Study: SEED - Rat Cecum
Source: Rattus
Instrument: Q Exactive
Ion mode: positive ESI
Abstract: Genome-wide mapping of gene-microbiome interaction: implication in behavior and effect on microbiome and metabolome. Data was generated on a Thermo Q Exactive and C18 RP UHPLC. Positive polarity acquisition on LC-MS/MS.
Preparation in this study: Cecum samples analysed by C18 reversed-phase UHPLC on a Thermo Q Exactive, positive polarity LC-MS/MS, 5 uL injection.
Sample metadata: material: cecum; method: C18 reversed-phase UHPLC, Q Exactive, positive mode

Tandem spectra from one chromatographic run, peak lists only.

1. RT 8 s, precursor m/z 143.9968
m/z = 84.9598, 97.0075, 102.0130, 102.9482, 102.9702, 120.0235, 120.9805, 121.9661, 122.0192
relative abundance = 100, 10, 2, 5, 15, 29, 5, 7, 34

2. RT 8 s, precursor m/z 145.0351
m/z = 84.9597, 97.0074, 102.9703, 121.9659, 122.0192, 126.9551
relative abundance = 27, 3, 3, 13, 100, 3

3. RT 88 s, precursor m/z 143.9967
m/z = 78.9972, 84.9597, 97.0076, 102.9702, 120.0235, 120.9810, 121.9660, 122.0192
relative abundance = 2, 100, 12, 15, 37, 5, 5, 45

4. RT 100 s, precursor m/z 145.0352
m/z = 84.9597, 97.0076, 102.9701, 104.0087, 121.9659, 122.0191
relative abundance = 21, 7, 2, 3, 12, 100

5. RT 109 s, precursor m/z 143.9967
m/z = 78.9970, 84.9597, 97.0075, 102.0130, 102.9701, 120.0235, 120.9805, 121.9660, 122.0191
relative abundance = 3, 100, 16, 3, 21, 43, 5, 7, 49

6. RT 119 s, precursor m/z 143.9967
m/z = 62.9294, 78.9974, 84.9597, 97.0077, 102.0127, 102.9702, 120.0235, 120.9805, 121.9662, 122.0192
relative abundance = 3, 2, 100, 19, 2, 14, 41, 2, 11, 53

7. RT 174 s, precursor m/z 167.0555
m/z = 84.9598, 102.9702, 120.0807, 120.9809, 125.9641, 125.9862, 142.9664, 143.9968, 149.0448, 151.0242, 167.0554
relative abundance = 100, 16, 5, 5, 3, 4, 3, 4, 13, 4, 34

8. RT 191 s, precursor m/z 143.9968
m/z = 56.9652, 60.9582, 62.9295, 78.9974, 79.0183, 84.9597, 97.0075, 102.0133, 102.9704, 104.0090, 117.0704, 120.0235, 120.9654, 120.9808, 121.9659, 122.0190
relative abundance = 2, 3, 4, 8, 3, 100, 27, 8, 12, 2, 3, 69, 3, 3, 34, 99

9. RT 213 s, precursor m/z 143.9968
m/z = 60.9581, 60.9869, 62.9294, 70.0126, 78.9972, 79.0179, 84.9597, 88.0231, 97.0075, 102.0128, 102.9701, 103.0541, 103.9552, 104.0091, 120.0234, 120.9808, 121.9661, 122.0191
relative abundance = 4, 2, 7, 2, 9, 3, 83, 4, 29, 8, 16, 3, 3, 2, 71, 3, 45, 100

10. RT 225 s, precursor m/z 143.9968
m/z = 56.9649, 60.9579, 62.9294, 78.9972, 79.0179, 84.9597, 97.0076, 102.0131, 102.9701, 103.0543, 103.9555, 104.0084, 120.0235, 121.0273, 121.9660, 122.0191
relative abundance = 2, 3, 4, 7, 13, 77, 19, 3, 12, 3, 4, 3, 66, 4, 41, 100

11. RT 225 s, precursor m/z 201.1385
m/z = 145.1005, 201.1383
relative abundance = 4, 100

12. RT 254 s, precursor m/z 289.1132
m/z = 62.9821, 63.8994, 87.9771, 90.9765, 95.0855, 95.1098, 105.0035, 107.0854, 119.0856, 121.1011, 135.1169, 229.1945, 252.7268, 265.8184
relative abundance = 14, 3, 4, 15, 5, 3, 100, 3, 3, 4, 4, 5, 3, 3

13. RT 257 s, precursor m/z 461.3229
m/z = 113.1030, 151.0836, 389.2504, 461.3257
relative abundance = 3, 4, 16, 100

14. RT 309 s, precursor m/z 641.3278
m/z = 212.0657, 224.0657, 225.0692, 315.1670, 337.1495, 349.1498
relative abundance = 34, 100, 5, 16, 51, 10

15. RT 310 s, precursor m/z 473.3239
m/z = 80.9479, 118.0769, 138.9386, 272.8771, 431.2448, 470.9822, 473.3218
relative abundance = 30, 5, 5, 5, 7, 5, 100

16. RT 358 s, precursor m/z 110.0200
m/z = 67.0545, 72.9373, 77.9988, 87.0040, 90.9477, 96.0093
relative abundance = 4, 5, 12, 100, 3, 10

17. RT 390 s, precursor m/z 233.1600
m/z = 54.9585, 148.1116, 174.1280, 179.8920
relative abundance = 16, 23, 100, 17

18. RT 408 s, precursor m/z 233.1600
m/z = 68.0144, 148.1115, 174.1277, 191.8710
relative abundance = 21, 46, 100, 30

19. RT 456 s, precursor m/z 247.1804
m/z = 124.0866, 247.1800
relative abundance = 11, 100

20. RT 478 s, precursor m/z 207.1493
m/z = 76.9536, 80.9482, 84.9599, 106.0650, 115.9641, 116.9717, 122.0963, 133.9748, 143.9970, 148.1120, 149.0600, 149.1154, 150.1278, 156.9914, 164.1421, 165.1136, 165.9911, 172.7963, 184.0012, 207.1492
relative abundance = 2, 2, 18, 2, 100, 4, 3, 29, 2, 20, 3, 3, 2, 3, 2, 3, 8, 2, 12, 86

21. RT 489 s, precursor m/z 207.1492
m/z = 84.9598, 106.0650, 115.9641, 116.9726, 122.0966, 133.9747, 148.1117, 162.1275, 165.1131, 165.9915, 184.0016, 207.1493
relative abundance = 9, 3, 100, 2, 3, 27, 18, 3, 3, 8, 11, 67

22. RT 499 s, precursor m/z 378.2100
m/z = 101.9441, 226.1993, 289.8914, 333.1508, 335.1658, 337.1433, 337.1822, 338.1848, 342.2024, 355.1934, 356.1940, 378.2101
relative abundance = 2, 2, 3, 6, 35, 5, 100, 14, 2, 45, 4, 4

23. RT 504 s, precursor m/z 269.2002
m/z = 84.9424, 193.8821, 259.1701, 269.2017
relative abundance = 5, 7, 5, 100

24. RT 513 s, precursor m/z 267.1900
m/z = 55.9791, 140.9588, 244.9805
relative abundance = 39, 57, 100

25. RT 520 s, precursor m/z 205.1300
m/z = 72.9373, 90.9474, 113.9636, 131.9741, 134.0963, 148.1119, 154.9900, 162.1275, 205.1325
relative abundance = 9, 3, 100, 36, 3, 3, 8, 7, 5

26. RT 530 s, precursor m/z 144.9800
m/z = 62.9294, 103.9555, 120.9648, 121.9660, 144.9823
relative abundance = 19, 11, 2, 100, 4

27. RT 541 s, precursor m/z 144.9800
m/z = 62.9294, 103.9555, 120.9650, 121.9660, 144.9822
relative abundance = 20, 14, 3, 100, 3

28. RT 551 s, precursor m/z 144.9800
m/z = 62.9294, 103.9555, 120.9645, 121.9661, 144.9819
relative abundance = 19, 13, 3, 100, 4

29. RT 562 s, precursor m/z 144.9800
m/z = 62.9294, 103.9555, 121.9660, 144.9819
relative abundance = 22, 13, 100, 4

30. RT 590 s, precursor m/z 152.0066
m/z = 51.9566, 70.9578, 88.0041, 97.0094, 100.0139, 115.9636
relative abundance = 7, 6, 100, 24, 9, 12

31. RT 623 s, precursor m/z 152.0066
m/z = 55.9587, 66.0171, 68.0500, 74.0852, 88.0042, 97.0094
relative abundance = 16, 14, 16, 14, 100, 29

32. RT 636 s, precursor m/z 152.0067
m/z = 60.9180, 88.0042, 88.9644, 89.0019, 97.0096, 98.0073, 114.1185, 146.0880
relative abundance = 10, 100, 10, 11, 22, 9, 10, 10

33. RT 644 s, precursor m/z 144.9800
m/z = 62.9294, 103.9555, 121.9661, 144.9830
relative abundance = 21, 16, 100, 7

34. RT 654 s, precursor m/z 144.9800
m/z = 62.9294, 103.9556, 121.9660, 144.9826
relative abundance = 20, 11, 100, 4

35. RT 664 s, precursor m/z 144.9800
m/z = 62.9294, 103.9555, 121.9661, 144.9819
relative abundance = 19, 11, 100, 4
